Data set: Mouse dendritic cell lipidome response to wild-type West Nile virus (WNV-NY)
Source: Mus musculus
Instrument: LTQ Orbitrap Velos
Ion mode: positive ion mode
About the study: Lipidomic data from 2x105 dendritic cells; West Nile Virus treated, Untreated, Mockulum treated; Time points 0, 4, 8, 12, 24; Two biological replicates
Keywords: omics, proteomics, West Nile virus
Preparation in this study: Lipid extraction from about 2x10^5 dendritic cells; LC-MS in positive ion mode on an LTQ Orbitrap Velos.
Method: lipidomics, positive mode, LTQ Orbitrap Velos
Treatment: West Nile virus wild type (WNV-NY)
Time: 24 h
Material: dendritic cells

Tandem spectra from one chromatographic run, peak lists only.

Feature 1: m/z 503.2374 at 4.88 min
Product m/z | 503.236 | 217.101 | 447.173 | 353.190 | 297.126 | 165.033 | 371.201 | 315.137 | 103.040 | 108.045
Intensity | 100 | 53 | 45 | 16 | 4 | 3 | 2 | 2 | 2 | 2

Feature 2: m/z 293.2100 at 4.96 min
Product m/z | 276.238 | 275.162 | 237.204 | 258.281 | 251.175 | 265.142 | 240.231 | 261.246 | 257.252 | 149.113
Intensity | 100 | 97 | 16 | 12 | 9 | 9 | 8 | 7 | 7 | 7

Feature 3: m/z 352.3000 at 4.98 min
Product m/z | 335.206 | 294.259 | 238.172 | 334.283 | 307.325 | 289.230 | 194.071 | 324.304 | 279.127 | 310.856
Intensity | 100 | 92 | 41 | 31 | 15 | 15 | 11 | 8 | 6 | 6

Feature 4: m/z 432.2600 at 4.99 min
Product m/z | 377.111 | 321.014 | 279.110 | 244.974 | 223.049 | 215.119 | 387.190 | 377.725 | 159.038 | 226.978
Intensity | 100 | 41 | 33 | 15 | 14 | 12 | 5 | 4 | 3 | 2

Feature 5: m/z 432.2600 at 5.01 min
Product m/z | 377.088 | 321.021 | 279.138 | 244.993 | 215.138 | 223.053 | 387.222 | 377.747 | 159.053 | 147.166
Intensity | 100 | 43 | 36 | 16 | 12 | 12 | 8 | 6 | 3 | 3

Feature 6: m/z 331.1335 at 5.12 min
Product m/z | 275.053 | 174.999 | 231.055 | 83.091 | 227.065 | 181.027 | 101.094 | 252.990 | 301.100 | 313.222
Intensity | 100 | 72 | 42 | 10 | 8 | 7 | 4 | 4 | 2 | 2

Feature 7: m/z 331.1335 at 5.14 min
Product m/z | 275.028 | 174.988 | 231.035 | 83.048 | 226.992 | 181.052 | 101.044 | 252.953 | 301.055
Intensity | 100 | 62 | 41 | 10 | 8 | 6 | 3 | 2 | 2

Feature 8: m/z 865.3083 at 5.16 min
Product m/z | 478.190 | 828.616 | 454.991 | 847.479 | 803.914 | 645.263 | 411.279 | 708.893 | 827.558 | 311.211
Intensity | 100 | 85 | 73 | 65 | 57 | 51 | 50 | 45 | 33 | 33

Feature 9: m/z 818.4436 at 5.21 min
Product m/z | 755.416 | 801.577 | 811.478 | 591.645 | 478.084 | 782.290 | 585.432 | 503.247 | 614.436 | 364.401
Intensity | 100 | 90 | 86 | 58 | 50 | 49 | 44 | 42 | 41 | 39

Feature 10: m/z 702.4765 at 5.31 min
Product m/z | 316.274 | 298.316 | 387.166 | 331.120 | 685.378 | 658.408 | 299.173 | 684.068 | 281.053 | 433.687
Intensity | 100 | 35 | 17 | 10 | 7 | 3 | 3 | 3 | 3 | 3

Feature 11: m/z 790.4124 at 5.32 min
Product m/z | 781.424 | 759.490 | 302.775 | 773.704 | 597.623 | 663.000 | 772.428 | 475.192 | 728.970 | 782.656
Intensity | 100 | 98 | 94 | 75 | 72 | 70 | 67 | 66 | 63 | 54

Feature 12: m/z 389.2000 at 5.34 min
Product m/z | 333.139 | 332.137 | 389.202 | 175.017 | 277.076 | 177.021 | 176.020 | 233.084 | 276.074 | 232.082
Intensity | 100 | 27 | 15 | 10 | 7 | 6 | 6 | 5 | 4 | 3

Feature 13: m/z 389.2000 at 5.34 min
Product m/z | 333.134 | 332.161 | 331.151 | 333.752
Intensity | 100 | 76 | 16 | 5

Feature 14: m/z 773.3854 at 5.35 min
Product m/z | 331.133 | 175.017 | 387.196 | 231.079 | 275.070 | 95.995 | 91.105 | 324.262 | 386.788 | 201.812
Intensity | 100 | 15 | 11 | 11 | 7 | 3 | 2 | 2 | 2 | 2

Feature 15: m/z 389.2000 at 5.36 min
Product m/z | 333.131 | 332.174 | 331.171 | 333.768
Intensity | 100 | 75 | 16 | 4

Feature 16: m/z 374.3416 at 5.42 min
Product m/z | 356.227 | 357.254 | 311.211 | 319.181 | 255.118 | 358.065 | 275.111 | 329.138 | 328.203 | 354.284
Intensity | 100 | 85 | 32 | 28 | 28 | 27 | 24 | 24 | 21 | 18

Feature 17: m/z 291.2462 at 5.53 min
Product m/z | 274.198 | 273.184 | 151.194 | 231.194 | 255.207 | 256.165 | 227.278 | 189.199 | 228.272 | 235.069
Intensity | 100 | 92 | 18 | 15 | 15 | 12 | 10 | 9 | 8 | 8

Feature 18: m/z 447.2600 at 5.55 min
Product m/z | 388.359 | 431.133 | 429.077 | 387.322 | 430.336 | 411.309 | 343.224 | 438.222 | 353.277 | 365.203
Intensity | 100 | 60 | 52 | 43 | 31 | 12 | 10 | 10 | 10 | 10

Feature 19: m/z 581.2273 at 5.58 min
Product m/z | 195.038 | 116.969 | 525.184 | 393.089 | 563.333 | 469.121 | 337.028 | 331.123 | 468.695
Intensity | 100 | 26 | 15 | 7 | 4 | 4 | 4 | 3 | 2

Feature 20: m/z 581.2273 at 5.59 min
Product m/z | 194.944 | 525.191 | 563.484 | 572.699 | 562.878 | 295.310 | 393.300 | 564.498 | 482.253 | 536.405
Intensity | 100 | 37 | 19 | 7 | 6 | 4 | 4 | 3 | 3 | 3

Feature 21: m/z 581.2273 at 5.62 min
Product m/z | 194.952 | 525.247 | 563.274 | 572.851 | 562.370 | 545.344 | 494.050 | 135.005 | 551.514 | 564.200
Intensity | 100 | 47 | 13 | 7 | 3 | 3 | 2 | 2 | 2 | 2

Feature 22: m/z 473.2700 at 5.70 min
Product m/z | 455.378 | 456.324 | 428.355 | 441.404 | 387.100 | 427.490 | 385.371 | 415.488 | 375.205 | 313.179
Intensity | 100 | 46 | 29 | 28 | 20 | 18 | 18 | 16 | 16 | 16

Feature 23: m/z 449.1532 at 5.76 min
Product m/z | 393.090 | 337.026 | 449.152 | 260.994 | 354.194 | 392.148 | 355.196 | 147.119 | 165.032 | 430.955
Intensity | 100 | 60 | 30 | 23 | 8 | 5 | 4 | 3 | 3 | 2

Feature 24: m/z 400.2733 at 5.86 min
Product m/z | 368.320 | 382.145 | 323.104 | 300.232 | 337.353 | 367.692 | 383.293 | 356.014 | 299.300 | 341.112
Intensity | 100 | 84 | 71 | 60 | 44 | 43 | 23 | 22 | 22 | 20

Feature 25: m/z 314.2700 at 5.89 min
Product m/z | 296.183 | 278.221 | 297.245 | 279.305 | 269.017 | 261.181
Intensity | 100 | 14 | 13 | 7 | 7 | 3

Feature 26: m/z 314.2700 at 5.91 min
Product m/z | 296.242 | 278.203 | 297.197 | 279.250 | 261.313 | 269.287
Intensity | 100 | 17 | 12 | 10 | 6 | 5

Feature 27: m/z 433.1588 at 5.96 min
Product m/z | 377.111 | 388.230 | 321.030 | 279.083 | 387.231 | 244.974 | 215.129 | 223.032 | 335.173 | 159.029
Intensity | 100 | 68 | 40 | 32 | 18 | 15 | 11 | 11 | 6 | 3

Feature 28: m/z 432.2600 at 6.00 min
Product m/z | 387.197 | 331.133 | 419.127 | 377.096 | 341.095 | 401.117 | 245.000 | 321.032 | 147.119
Intensity | 100 | 86 | 14 | 7 | 7 | 6 | 5 | 3 | 3

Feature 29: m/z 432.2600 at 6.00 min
Product m/z | 387.170 | 377.087 | 320.983 | 279.075 | 244.931 | 222.979 | 415.279 | 215.092
Intensity | 100 | 25 | 10 | 8 | 3 | 2 | 2 | 2

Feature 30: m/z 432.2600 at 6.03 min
Product m/z | 387.210 | 377.105 | 321.031 | 279.111 | 245.021 | 223.033 | 215.114 | 388.173 | 415.299
Intensity | 100 | 26 | 12 | 9 | 4 | 3 | 3 | 3 | 2

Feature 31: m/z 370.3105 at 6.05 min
Product m/z | 352.219 | 325.259 | 353.259 | 312.327 | 307.326 | 328.139 | 334.258 | 282.203 | 195.085 | 175.099
Intensity | 100 | 61 | 60 | 30 | 25 | 23 | 21 | 20 | 12 | 11

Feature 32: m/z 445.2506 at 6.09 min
Product m/z | 429.118 | 427.169 | 428.217 | 436.657 | 413.251 | 399.260 | 400.366 | 371.344 | 337.370 | 307.357
Intensity | 100 | 46 | 18 | 11 | 9 | 8 | 6 | 5 | 5 | 4

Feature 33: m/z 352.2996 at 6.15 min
Product m/z | 194.083 | 335.197 | 334.158 | 294.261 | 195.146 | 166.149 | 165.090 | 224.108 | 307.208 | 278.181
Intensity | 100 | 81 | 80 | 49 | 42 | 30 | 27 | 19 | 17 | 15

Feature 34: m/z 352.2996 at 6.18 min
Product m/z | 194.169 | 335.283 | 334.261 | 294.351 | 166.049 | 195.180 | 317.303 | 307.301 | 278.276 | 224.152
Intensity | 100 | 79 | 75 | 62 | 54 | 41 | 22 | 22 | 21 | 21

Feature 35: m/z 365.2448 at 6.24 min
Product m/z | 318.243 | 334.238 | 234.148 | 220.133 | 179.129 | 264.159
Intensity | 100 | 23 | 15 | 10 | 4 | 3

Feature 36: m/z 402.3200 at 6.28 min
Product m/z | 385.117 | 384.242 | 339.329 | 357.368 | 325.081 | 370.227 | 343.200 | 296.264 | 344.283 | 301.300
Intensity | 100 | 57 | 46 | 38 | 35 | 29 | 18 | 17 | 16 | 14

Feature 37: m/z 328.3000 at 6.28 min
Product m/z | 98.985 | 192.148 | 210.157 | 174.138 | 275.204 | 227.164 | 172.181 | 284.752 | 296.226 | 130.931
Intensity | 100 | 54 | 35 | 32 | 30 | 28 | 26 | 26 | 24 | 23

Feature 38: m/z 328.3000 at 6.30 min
Product m/z | 252.959 | 310.240 | 251.081 | 311.248 | 252.007 | 174.945 | 292.284 | 283.254 | 319.689 | 177.020
Intensity | 100 | 50 | 49 | 40 | 24 | 21 | 21 | 16 | 8 | 7

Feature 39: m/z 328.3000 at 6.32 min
Product m/z | 253.028 | 310.190 | 250.965 | 311.200 | 252.069 | 283.298 | 292.232 | 175.014 | 293.258 | 269.004
Intensity | 100 | 87 | 64 | 51 | 31 | 30 | 20 | 12 | 9 | 8

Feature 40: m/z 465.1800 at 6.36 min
Product m/z | 433.158 | 331.133 | 387.196 | 377.095 | 465.184 | 369.185 | 409.120 | 117.011 | 447.174 | 181.027
Intensity | 100 | 92 | 66 | 39 | 20 | 16 | 15 | 6 | 6 | 5

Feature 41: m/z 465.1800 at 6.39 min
Product m/z | 433.168 | 387.188 | 409.069 | 331.216 | 447.252 | 377.102 | 258.866 | 448.342 | 434.250
Intensity | 100 | 61 | 40 | 4 | 4 | 3 | 3 | 2 | 2

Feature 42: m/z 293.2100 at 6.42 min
Product m/z | 275.193 | 276.219 | 258.165 | 223.140 | 247.148 | 171.107 | 170.201 | 257.176 | 261.193 | 240.159
Intensity | 100 | 39 | 32 | 21 | 19 | 13 | 10 | 10 | 8 | 7

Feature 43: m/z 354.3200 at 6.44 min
Product m/z | 103.041 | 336.270 | 267.086 | 175.085 | 337.256 | 309.122 | 299.142 | 326.292 | 285.119 | 325.092
Intensity | 100 | 48 | 36 | 36 | 35 | 18 | 17 | 12 | 9 | 8

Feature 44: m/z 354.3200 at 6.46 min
Product m/z | 103.077 | 337.214 | 267.004 | 175.074 | 336.264 | 298.262 | 309.296 | 299.208 | 291.318 | 322.246
Intensity | 100 | 82 | 63 | 58 | 53 | 26 | 14 | 13 | 12 | 12

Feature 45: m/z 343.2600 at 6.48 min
Product m/z | 195.144 | 325.221 | 294.253 | 208.177 | 290.263 | 180.092 | 243.129 | 295.360 | 153.073 | 190.194
Intensity | 100 | 54 | 40 | 31 | 22 | 8 | 8 | 7 | 6 | 6

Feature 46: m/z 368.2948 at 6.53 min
Product m/z | 351.305 | 350.246 | 323.279 | 327.263 | 305.283 | 368.295 | 310.204 | 336.238 | 175.133 | 198.179
Intensity | 100 | 80 | 62 | 39 | 28 | 26 | 25 | 21 | 16 | 15

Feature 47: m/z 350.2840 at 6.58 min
Product m/z | 292.251 | 305.298 | 332.319 | 333.345 | 318.278 | 236.173 | 250.199 | 291.199 | 234.160 | 314.212
Intensity | 100 | 95 | 94 | 77 | 23 | 21 | 18 | 18 | 12 | 10

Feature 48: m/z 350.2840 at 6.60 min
Product m/z | 332.239 | 292.288 | 305.321 | 333.294 | 287.087 | 294.246 | 293.044 | 314.267 | 196.140 | 247.160
Intensity | 100 | 94 | 60 | 39 | 26 | 20 | 18 | 15 | 11 | 10

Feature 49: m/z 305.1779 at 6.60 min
Product m/z | 288.198 | 305.176 | 245.120 | 245.155 | 287.202 | 273.114 | 159.118 | 263.167
Intensity | 100 | 14 | 6 | 5 | 2 | 2 | 2 | 2

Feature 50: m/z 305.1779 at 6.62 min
Product m/z | 287.188 | 288.240 | 277.228 | 245.106 | 151.089 | 249.185 | 273.114 | 269.007 | 243.081 | 263.274
Intensity | 100 | 96 | 37 | 34 | 30 | 28 | 22 | 14 | 11 | 10

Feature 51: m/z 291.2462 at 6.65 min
Product m/z | 273.195 | 274.292 | 245.161 | 263.254 | 235.217 | 179.055 | 153.170 | 191.171 | 161.132 | 85.063
Intensity | 100 | 30 | 27 | 17 | 16 | 8 | 7 | 5 | 5 | 5

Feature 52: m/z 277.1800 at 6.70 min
Product m/z | 231.232 | 259.221 | 260.187 | 179.120 | 241.292 | 221.218 | 133.133 | 242.206 | 165.196 | 245.147
Intensity | 100 | 95 | 73 | 27 | 22 | 20 | 16 | 15 | 10 | 8

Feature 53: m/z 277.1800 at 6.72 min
Product m/z | 231.199 | 259.170 | 260.196 | 179.094 | 241.191 | 221.186 | 242.216 | 133.103 | 249.263 | 161.096
Intensity | 100 | 89 | 49 | 23 | 20 | 13 | 12 | 11 | 9 | 8

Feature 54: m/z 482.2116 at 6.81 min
Product m/z | 465.228 | 464.568 | 426.193 | 437.317 | 101.098 | 425.191 | 410.142 | 419.345 | 453.480 | 333.250
Intensity | 100 | 44 | 29 | 14 | 8 | 8 | 7 | 7 | 6 | 6

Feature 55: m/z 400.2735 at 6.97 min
Product m/z | 323.105 | 368.269 | 382.301 | 355.238 | 300.175 | 383.149 | 299.216 | 337.243 | 267.103 | 256.213
Intensity | 100 | 82 | 40 | 28 | 24 | 21 | 20 | 19 | 13 | 12

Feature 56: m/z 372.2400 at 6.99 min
Product m/z | 355.226 | 356.174 | 323.152 | 327.216 | 354.273 | 336.344 | 260.196 | 253.076 | 341.322 | 337.287
Intensity | 100 | 58 | 56 | 53 | 34 | 19 | 18 | 14 | 12 | 11

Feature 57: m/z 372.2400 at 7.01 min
Product m/z | 355.171 | 354.166 | 356.124 | 327.255 | 323.199 | 309.305 | 340.216 | 329.984 | 337.230 | 253.181
Intensity | 100 | 69 | 65 | 62 | 42 | 34 | 32 | 28 | 24 | 22

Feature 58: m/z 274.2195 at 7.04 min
Product m/z | 257.154 | 256.184 | 239.240 | 246.182 | 242.066 | 202.090 | 232.210 | 212.949 | 231.146 | 229.192
Intensity | 100 | 26 | 19 | 10 | 6 | 4 | 4 | 3 | 3 | 3

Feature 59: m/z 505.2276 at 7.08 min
Product m/z | 487.354 | 445.209 | 486.501 | 488.286 | 460.472 | 473.309 | 477.303 | 459.384 | 415.369 | 449.249
Intensity | 100 | 68 | 68 | 50 | 43 | 42 | 32 | 30 | 30 | 29

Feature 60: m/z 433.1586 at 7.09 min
Product m/z | 377.122 | 321.048 | 279.111 | 244.977 | 215.151 | 223.025 | 388.194 | 335.251 | 322.919 | 271.251
Intensity | 100 | 42 | 29 | 13 | 9 | 9 | 9 | 8 | 3 | 2

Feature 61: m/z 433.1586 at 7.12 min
Product m/z | 377.104 | 321.010 | 279.089 | 244.970 | 215.202 | 388.231 | 223.003 | 335.186 | 226.993 | 187.128
Intensity | 100 | 40 | 28 | 12 | 10 | 8 | 8 | 7 | 3 | 2

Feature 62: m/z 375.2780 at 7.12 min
Product m/z | 329.251 | 357.245 | 311.239 | 357.150 | 315.233 | 187.150 | 313.163 | 339.141 | 319.110 | 109.102
Intensity | 100 | 87 | 72 | 40 | 38 | 30 | 28 | 25 | 22 | 14

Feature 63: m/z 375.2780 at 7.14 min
Product m/z | 357.284 | 311.292 | 329.220 | 315.255 | 358.230 | 330.146 | 339.264 | 319.126 | 347.327 | 343.102
Intensity | 100 | 18 | 16 | 13 | 10 | 6 | 5 | 5 | 4 | 4

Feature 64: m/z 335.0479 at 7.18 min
Product m/z | 317.263 | 279.076 | 303.140 | 161.074 | 83.105 | 241.052 | 318.189 | 288.921 | 149.024 | 250.218
Intensity | 100 | 59 | 50 | 47 | 30 | 29 | 20 | 19 | 18 | 12

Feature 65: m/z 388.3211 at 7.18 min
Product m/z | 332.136 | 331.133 | 261.224 | 279.235 | 278.251 | 175.017 | 388.320 | 243.212 | 276.074 | 95.086
Intensity | 100 | 27 | 23 | 14 | 13 | 11 | 10 | 8 | 7 | 6

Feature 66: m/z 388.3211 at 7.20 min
Product m/z | 278.234 | 343.246 | 296.270 | 332.144 | 294.222 | 371.230 | 331.118 | 325.298
Intensity | 100 | 74 | 58 | 19 | 6 | 6 | 4 | 4

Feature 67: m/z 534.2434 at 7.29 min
Product m/z | 517.346 | 516.259 | 465.261 | 502.308 | 489.240 | 471.307 | 499.402 | 525.397 | 478.256 | 475.283
Intensity | 100 | 59 | 59 | 27 | 27 | 26 | 25 | 22 | 21 | 20

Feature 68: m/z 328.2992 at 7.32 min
Product m/z | 98.985 | 296.132 | 195.039 | 227.133 | 116.055 | 133.929 | 231.157
Intensity | 100 | 48 | 24 | 19 | 17 | 17 | 16

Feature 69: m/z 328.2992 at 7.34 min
Product m/z | 252.998 | 311.169 | 251.053 | 310.337 | 283.221 | 251.964 | 175.134 | 268.224 | 292.281 | 212.216
Intensity | 100 | 74 | 62 | 32 | 23 | 16 | 12 | 9 | 8 | 7

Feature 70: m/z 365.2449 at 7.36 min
Product m/z | 318.243 | 239.139 | 334.238 | 365.244 | 250.143 | 165.114 | 221.128 | 206.117 | 207.112
Intensity | 100 | 41 | 28 | 21 | 10 | 8 | 7 | 3 | 3

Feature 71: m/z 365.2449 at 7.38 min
Product m/z | 334.203 | 318.206 | 239.086 | 347.210 | 195.142
Intensity | 100 | 88 | 43 | 6 | 4

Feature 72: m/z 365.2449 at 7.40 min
Product m/z | 334.226 | 318.217 | 239.094 | 347.202 | 195.151 | 194.120 | 319.125
Intensity | 100 | 88 | 48 | 4 | 3 | 3 | 2

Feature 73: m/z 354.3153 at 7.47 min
Product m/z | 103.033 | 337.191 | 175.088 | 336.260 | 309.235 | 267.035 | 291.181 | 308.042 | 298.109 | 310.977
Intensity | 100 | 84 | 56 | 36 | 31 | 20 | 12 | 11 | 9 | 8

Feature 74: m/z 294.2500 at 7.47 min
Product m/z | 277.219 | 259.208 | 231.213 | 241.197 | 147.118 | 249.224 | 179.108 | 133.102 | 193.124 | 175.150
Intensity | 100 | 18 | 13 | 8 | 6 | 5 | 3 | 3 | 2 | 2

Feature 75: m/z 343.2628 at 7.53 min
Product m/z | 294.221 | 325.259 | 243.111 | 181.141 | 297.276 | 326.137 | 313.061 | 186.189 | 271.247 | 129.142
Intensity | 100 | 74 | 34 | 32 | 30 | 25 | 24 | 15 | 12 | 12

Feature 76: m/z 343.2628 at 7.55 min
Product m/z | 325.310 | 294.249 | 297.308 | 243.171 | 311.260 | 271.282 | 326.301 | 260.237 | 295.361 | 313.025
Intensity | 100 | 78 | 36 | 34 | 17 | 16 | 16 | 14 | 13 | 13

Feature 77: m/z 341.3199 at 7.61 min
Product m/z | 341.318 | 324.990 | 287.224 | 235.098 | 267.124 | 223.207 | 207.104 | 95.086 | 290.063 | 109.104
Intensity | 100 | 9 | 9 | 8 | 8 | 7 | 7 | 5 | 3 | 3

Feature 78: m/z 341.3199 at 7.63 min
Product m/z | 323.291 | 285.107 | 278.349 | 267.196 | 269.255 | 309.258 | 253.250 | 295.302 | 197.153 | 305.259
Intensity | 100 | 66 | 62 | 60 | 44 | 32 | 26 | 25 | 25 | 22

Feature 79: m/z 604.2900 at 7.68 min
Product m/z | 587.285 | 172.077 | 433.135 | 155.087 | 377.191 | 586.221 | 279.195 | 569.229 | 595.600 | 588.109
Intensity | 100 | 87 | 68 | 16 | 13 | 10 | 4 | 4 | 4 | 4

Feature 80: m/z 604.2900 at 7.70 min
Product m/z | 587.292 | 172.020 | 433.135 | 377.186 | 155.085 | 586.364 | 569.281 | 441.361 | 592.741 | 279.034
Intensity | 100 | 92 | 64 | 14 | 11 | 10 | 6 | 5 | 4 | 4

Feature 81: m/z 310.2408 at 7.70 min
Product m/z | 310.238 | 293.214 | 275.203 | 247.208 | 292.230 | 127.113 | 274.133 | 149.097 | 265.219 | 179.145
Intensity | 100 | 56 | 47 | 35 | 17 | 13 | 12 | 12 | 9 | 9

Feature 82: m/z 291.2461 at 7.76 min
Product m/z | 273.227 | 274.194 | 249.099 | 221.165 | 235.158 | 261.100 | 255.263 | 259.235 | 263.150 | 151.104
Intensity | 100 | 52 | 37 | 32 | 21 | 16 | 15 | 13 | 12 | 12

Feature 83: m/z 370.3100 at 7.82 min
Product m/z | 328.085 | 275.167 | 293.178 | 279.196 | 332.223 | 226.859 | 334.237 | 189.096 | 356.761 | 225.780
Intensity | 100 | 34 | 28 | 18 | 16 | 15 | 14 | 13 | 12 | 12

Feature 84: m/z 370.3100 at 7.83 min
Product m/z | 325.267 | 353.332 | 328.324 | 352.317 | 329.088 | 307.303 | 295.111 | 279.255 | 312.282 | 195.155
Intensity | 100 | 44 | 29 | 28 | 22 | 18 | 16 | 13 | 13 | 12

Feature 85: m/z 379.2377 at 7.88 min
Product m/z | 344.233 | 362.244 | 286.191 | 298.226 | 316.236 | 347.173 | 361.191 | 326.222 | 222.956 | 153.094
Intensity | 100 | 36 | 24 | 19 | 8 | 7 | 7 | 5 | 3 | 3

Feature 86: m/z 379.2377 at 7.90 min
Product m/z | 344.229 | 362.282 | 306.108 | 361.243 | 219.107 | 379.242 | 163.154 | 347.227 | 241.093 | 343.261
Intensity | 100 | 67 | 59 | 43 | 39 | 15 | 11 | 9 | 6 | 5

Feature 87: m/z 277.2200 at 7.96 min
Product m/z | 193.144 | 259.192 | 260.244 | 137.101 | 249.285 | 221.126 | 179.192 | 241.193 | 231.250 | 242.181
Intensity | 100 | 77 | 56 | 33 | 30 | 28 | 19 | 19 | 15 | 15

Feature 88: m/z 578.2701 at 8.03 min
Product m/z | 560.291 | 522.246 | 520.252 | 128.028 | 369.166 | 561.306 | 533.288 | 451.253 | 521.206 | 372.163
Intensity | 100 | 27 | 23 | 12 | 10 | 10 | 5 | 5 | 3 | 2

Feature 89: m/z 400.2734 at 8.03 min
Product m/z | 214.182 | 339.302 | 170.155 | 214.060 | 213.056 | 221.119 | 116.857 | 341.857 | 161.139 | 294.966
Intensity | 100 | 34 | 26 | 18 | 17 | 9 | 6 | 6 | 5 | 5

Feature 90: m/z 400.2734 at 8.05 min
Product m/z | 323.241 | 382.257 | 368.316 | 339.361 | 300.192 | 214.112 | 299.162 | 355.326 | 383.234 | 337.223
Intensity | 100 | 97 | 80 | 48 | 44 | 34 | 31 | 26 | 23 | 22

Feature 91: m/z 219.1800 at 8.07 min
Product m/z | 140.899 | 201.017 | 191.120 | 149.128 | 163.154 | 145.053 | 203.108 | 175.198 | 159.036 | 134.118
Intensity | 100 | 37 | 19 | 17 | 8 | 8 | 7 | 6 | 5 | 4

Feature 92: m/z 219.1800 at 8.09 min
Product m/z | 140.966 | 201.223 | 177.178 | 163.190 | 191.159 | 123.086 | 149.039 | 137.132 | 147.089 | 154.955
Intensity | 100 | 37 | 15 | 14 | 14 | 9 | 8 | 6 | 3 | 3

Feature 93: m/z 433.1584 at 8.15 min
Product m/z | 377.120 | 321.041 | 279.094 | 244.988 | 215.120 | 335.194 | 223.074 | 388.246 | 322.956 | 416.443
Intensity | 100 | 40 | 34 | 15 | 9 | 9 | 8 | 7 | 3 | 3

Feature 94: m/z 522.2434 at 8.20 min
Product m/z | 522.242 | 451.168 | 480.194 | 303.168 | 395.105 | 433.158 | 387.196 | 219.175 | 304.173 | 134.119
Intensity | 100 | 33 | 12 | 8 | 7 | 5 | 4 | 2 | 1 | 1

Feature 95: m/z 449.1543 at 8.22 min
Product m/z | 337.026 | 393.088 | 260.994 | 417.111 | 330.102 | 361.121 | 389.116 | 221.056 | 362.128 | 357.089
Intensity | 100 | 85 | 39 | 33 | 28 | 26 | 26 | 17 | 14 | 13

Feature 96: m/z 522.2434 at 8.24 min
Product m/z | 522.244 | 480.169 | 303.133 | 504.297 | 505.298 | 493.219 | 451.275 | 304.189 | 503.531 | 467.283
Intensity | 100 | 43 | 20 | 8 | 7 | 6 | 4 | 3 | 3 | 2

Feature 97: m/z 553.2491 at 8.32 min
Product m/z | 495.272 | 535.443 | 495.987 | 468.002 | 493.298 | 497.186 | 242.264 | 536.465 | 521.501
Intensity | 100 | 20 | 5 | 5 | 4 | 3 | 3 | 3 | 2

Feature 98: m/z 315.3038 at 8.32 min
Product m/z | 297.223 | 187.113 | 97.066 | 297.191 | 189.113 | 259.114 | 109.066 | 190.138 | 114.074 | 232.942
Intensity | 100 | 89 | 79 | 73 | 72 | 61 | 56 | 45 | 44 | 41

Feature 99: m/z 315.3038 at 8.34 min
Product m/z | 270.310 | 297.168 | 298.266 | 269.337 | 259.113 | 187.183 | 243.212 | 273.306 | 287.257 | 245.218
Intensity | 100 | 90 | 33 | 27 | 20 | 19 | 17 | 12 | 11 | 11

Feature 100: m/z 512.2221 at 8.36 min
Product m/z | 495.215 | 494.446 | 466.975 | 471.178 | 480.276 | 502.837 | 467.752 | 484.271 | 456.131 | 327.081
Intensity | 100 | 25 | 17 | 16 | 14 | 10 | 9 | 8 | 7 | 7

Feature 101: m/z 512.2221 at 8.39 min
Product m/z | 495.306 | 467.328 | 449.245 | 494.309 | 452.337 | 480.354 | 293.151 | 501.283 | 471.173 | 418.180
Intensity | 100 | 23 | 20 | 17 | 8 | 7 | 6 | 6 | 6 | 5

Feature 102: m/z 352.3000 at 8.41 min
Product m/z | 335.280 | 334.308 | 296.220 | 289.208 | 316.332 | 294.261 | 320.297 | 210.174 | 307.181 | 291.961
Intensity | 100 | 93 | 36 | 31 | 30 | 28 | 24 | 18 | 17 | 16

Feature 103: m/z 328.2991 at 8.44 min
Product m/z | 98.985 | 170.118 | 104.138 | 164.954 | 268.227 | 95.086 | 193.924 | 152.117 | 168.108
Intensity | 100 | 23 | 13 | 13 | 13 | 13 | 13 | 12 | 12

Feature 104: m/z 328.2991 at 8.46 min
Product m/z | 252.970 | 250.991 | 310.253 | 251.977 | 311.305 | 283.276 | 175.098 | 170.173 | 177.053 | 292.307
Intensity | 100 | 47 | 34 | 29 | 16 | 10 | 10 | 8 | 6 | 5

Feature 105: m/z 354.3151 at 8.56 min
Product m/z | 103.076 | 285.012 | 293.794 | 262.955 | 134.832 | 315.104 | 200.898 | 311.129 | 122.022
Intensity | 100 | 38 | 6 | 6 | 5 | 5 | 5 | 4 | 4

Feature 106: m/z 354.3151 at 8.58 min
Product m/z | 336.249 | 103.071 | 337.304 | 175.167 | 309.298 | 267.005 | 323.319 | 282.323 | 318.270 | 298.172
Intensity | 100 | 91 | 55 | 43 | 39 | 38 | 29 | 14 | 9 | 9

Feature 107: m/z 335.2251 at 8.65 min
Product m/z | 317.136 | 205.032 | 223.154 | 149.061 | 279.154 | 303.216 | 261.100 | 243.197 | 275.182 | 247.199
Intensity | 100 | 59 | 44 | 38 | 37 | 37 | 22 | 16 | 14 | 9

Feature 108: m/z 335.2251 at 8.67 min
Product m/z | 317.157 | 303.146 | 279.196 | 318.278 | 205.138 | 223.120 | 275.162 | 149.060 | 293.212 | 263.153
Intensity | 100 | 53 | 43 | 34 | 32 | 22 | 18 | 14 | 11 | 10

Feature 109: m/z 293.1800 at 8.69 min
Product m/z | 237.131 | 275.207 | 276.231 | 265.236 | 247.265 | 258.265 | 233.219 | 149.112 | 261.316 | 237.960
Intensity | 100 | 73 | 50 | 15 | 8 | 6 | 5 | 5 | 5 | 4

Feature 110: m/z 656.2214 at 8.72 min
Product m/z | 611.172 | 611.933 | 639.450 | 599.210 | 638.485 | 597.441 | 565.329 | 621.285 | 633.402 | 620.281
Intensity | 100 | 11 | 11 | 9 | 7 | 7 | 5 | 5 | 4 | 4

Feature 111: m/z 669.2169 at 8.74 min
Product m/z | 651.569 | 613.375 | 630.936 | 660.568 | 557.165 | 625.322 | 652.298 | 524.585 | 611.217 | 623.302
Intensity | 100 | 86 | 81 | 73 | 51 | 49 | 48 | 43 | 42 | 41

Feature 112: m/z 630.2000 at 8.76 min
Product m/z | 613.169 | 557.105 | 425.009 | 556.103 | 424.007 | 423.004 | 501.042 | 147.118 | 527.094 | 612.159
Intensity | 100 | 60 | 15 | 14 | 9 | 5 | 4 | 2 | 2 | 2

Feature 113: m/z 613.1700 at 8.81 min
Product m/z | 613.168 | 557.104 | 425.009 | 424.007 | 556.103 | 423.004 | 147.118 | 501.040 | 148.122 | 527.093
Intensity | 100 | 52 | 39 | 22 | 12 | 11 | 4 | 4 | 3 | 2

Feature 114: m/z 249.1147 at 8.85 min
Product m/z | 217.045 | 231.136 | 193.097 | 232.177 | 221.149 | 213.180 | 161.043 | 207.206 | 217.891 | 233.083
Intensity | 100 | 38 | 21 | 12 | 10 | 6 | 5 | 4 | 4 | 3

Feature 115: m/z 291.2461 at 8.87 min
Product m/z | 273.181 | 274.168 | 259.227 | 245.179 | 149.120 | 235.125 | 263.248 | 231.284 | 261.169 | 175.223
Intensity | 100 | 53 | 19 | 17 | 15 | 14 | 10 | 9 | 8 | 7

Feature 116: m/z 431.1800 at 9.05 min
Product m/z | 375.105 | 320.958 | 318.971 | 413.167 | 229.092 | 343.039 | 414.205 | 239.161 | 371.311 | 376.211
Intensity | 100 | 79 | 60 | 41 | 19 | 18 | 13 | 8 | 8 | 8

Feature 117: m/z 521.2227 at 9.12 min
Product m/z | 465.252 | 503.449 | 504.384 | 463.506 | 449.297 | 490.555 | 369.214 | 461.223 | 409.400 | 466.158
Intensity | 100 | 70 | 30 | 25 | 20 | 12 | 11 | 9 | 9 | 8

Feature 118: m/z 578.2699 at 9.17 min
Product m/z | 560.279 | 578.277 | 520.253 | 369.162 | 561.377 | 128.142 | 522.234 | 506.229 | 372.148 | 546.328
Intensity | 100 | 43 | 24 | 21 | 11 | 8 | 7 | 7 | 3 | 3
